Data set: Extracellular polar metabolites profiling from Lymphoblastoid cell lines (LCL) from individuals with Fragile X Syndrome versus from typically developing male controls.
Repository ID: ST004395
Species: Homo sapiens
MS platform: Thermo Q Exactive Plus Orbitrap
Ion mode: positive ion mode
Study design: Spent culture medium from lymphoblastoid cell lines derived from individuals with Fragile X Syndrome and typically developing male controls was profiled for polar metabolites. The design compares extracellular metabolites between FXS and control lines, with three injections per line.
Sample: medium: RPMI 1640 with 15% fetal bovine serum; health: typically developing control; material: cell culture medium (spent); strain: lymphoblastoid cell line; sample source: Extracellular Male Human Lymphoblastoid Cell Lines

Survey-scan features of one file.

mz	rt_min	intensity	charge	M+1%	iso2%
134.094	11.52	2.5e5	-	-	-
186.053	11.52	1.5e5	-	-	-
463.210	11.52	8.9e4	-	-	-
323.102	11.52	8.9e4	-	-	-
157.097	11.52	8.2e4	-	-	-
180.138	11.52	3.5e4	-	-	-
175.066	11.52	3.4e4	-	-	-
181.097	11.52	2.9e4	-	-	-
113.060	11.52	2.5e4	-	-	-
191.139	11.55	4.0e5	1	8	-
230.043	11.55	1.3e5	-	-	-
419.246	11.55	1.1e5	-	-	-
133.105	11.55	8.3e4	-	-	-
322.104	11.55	6.3e4	-	-	-
198.091	11.55	4.6e4	-	-	-
133.112	11.55	4.3e4	-	-	-
659.239	11.55	3.9e4	-	-	-
497.159	11.55	3.8e4	-	-	-
463.047	11.55	3.1e4	-	-	-
610.183	11.55	2.4e4	-	-	-
309.138	11.57	2.2e5	-	-	-
133.103	11.57	2.1e5	-	-	-
98.060	11.57	1.6e5	-	-	-
232.039	11.57	5.5e4	-	-	-
116.111	11.57	4.2e4	-	-	-
133.146	11.57	3.9e4	-	-	-
408.117	11.57	3.9e4	-	-	-
313.175	11.57	3.8e4	-	-	-
311.135	11.57	3.6e4	-	-	-
131.082	11.57	3.5e4	-	-	-
152.082	11.57	2.8e4	-	-	-
167.047	11.57	2.4e4	-	-	-
409.112	11.57	2.3e4	-	-	-
331.132	11.60	1.1e5	-	-	-
237.119	11.60	6.4e4	-	-	-
288.158	11.60	5.5e4	-	-	-
178.064	11.60	4.7e4	-	-	-
196.060	11.60	4.0e4	-	-	-
240.142	11.60	3.7e4	-	-	-
151.039	11.60	3.2e4	-	-	-
116.053	11.60	3.0e4	-	-	-
292.102	11.62	4.1e5	1	15	-
366.139	11.62	1.9e5	1	21	-
121.028	11.62	1.0e5	-	-	-
115.083	11.62	6.7e4	-	-	-
197.044	11.62	3.4e4	-	-	-
195.059	11.64	1.5e5	-	-	-
204.087	11.64	1.2e5	-	-	-
186.076	11.64	6.6e4	-	-	-
948.326	11.64	3.9e4	-	-	-
663.451	11.64	3.2e4	-	-	-
108.056	11.64	3.1e4	-	-	-
138.055	11.67	2.0e5	-	-	-
158.081	11.67	2.7e4	-	-	-
495.181	11.67	2.7e4	-	-	-
167.034	11.67	2.6e4	-	-	-
658.237	11.69	1.4e5	-	-	-
253.043	11.69	1.0e5	-	-	-
164.107	11.69	2.7e4	-	-	-
197.057	11.69	2.6e4	-	-	-
349.130	11.72	3.8e4	-	-	-
394.983	11.74	3.9e4	-	-	-
142.052	11.74	2.6e4	-	-	-
297.007	11.77	4.3e4	-	-	-
167.118	11.77	2.1e4	-	-	-
175.131	11.77	2.0e4	-	-	-
289.980	11.79	2.6e4	-	-	-
314.084	11.81	1.4e5	-	-	-
235.051	11.81	6.7e4	-	-	-
88.079	11.81	3.4e4	-	-	-
168.123	11.81	3.4e4	-	-	-
84.012	11.81	2.8e4	-	-	-
181.122	11.81	2.0e4	-	-	-
153.091	11.84	2.7e4	-	-	-
229.009	11.84	2.3e4	-	-	-
206.190	11.84	2.1e4	-	-	-
113.071	11.86	2.0e5	-	-	-
217.053	11.86	5.4e4	-	-	-
139.075	11.86	2.2e4	-	-	-
141.091	11.86	1.9e4	-	-	-
189.134	11.89	1.9e5	-	-	-
143.118	11.89	3.6e4	-	-	-
183.110	11.89	3.5e4	-	-	-
686.200	11.89	3.1e4	-	-	-
123.081	11.89	3.0e4	-	-	-
301.023	11.89	2.6e4	-	-	-
142.142	11.89	2.3e4	-	-	-
152.100	11.89	1.9e4	-	-	-
100.112	11.91	3.6e5	-	-	-
236.957	11.91	5.6e4	-	-	-
205.004	11.91	4.9e4	-	-	-
357.249	11.91	4.1e4	-	-	-
205.118	11.91	3.7e4	-	-	-
131.090	11.91	3.4e4	-	-	-
286.237	11.91	3.2e4	-	-	-
136.112	11.91	2.9e4	-	-	-
154.097	11.91	2.1e4	-	-	-
144.102	11.94	1.2e5	-	-	-
201.160	11.94	2.2e4	-	-	-
188.139	11.96	3.3e4	-	-	-
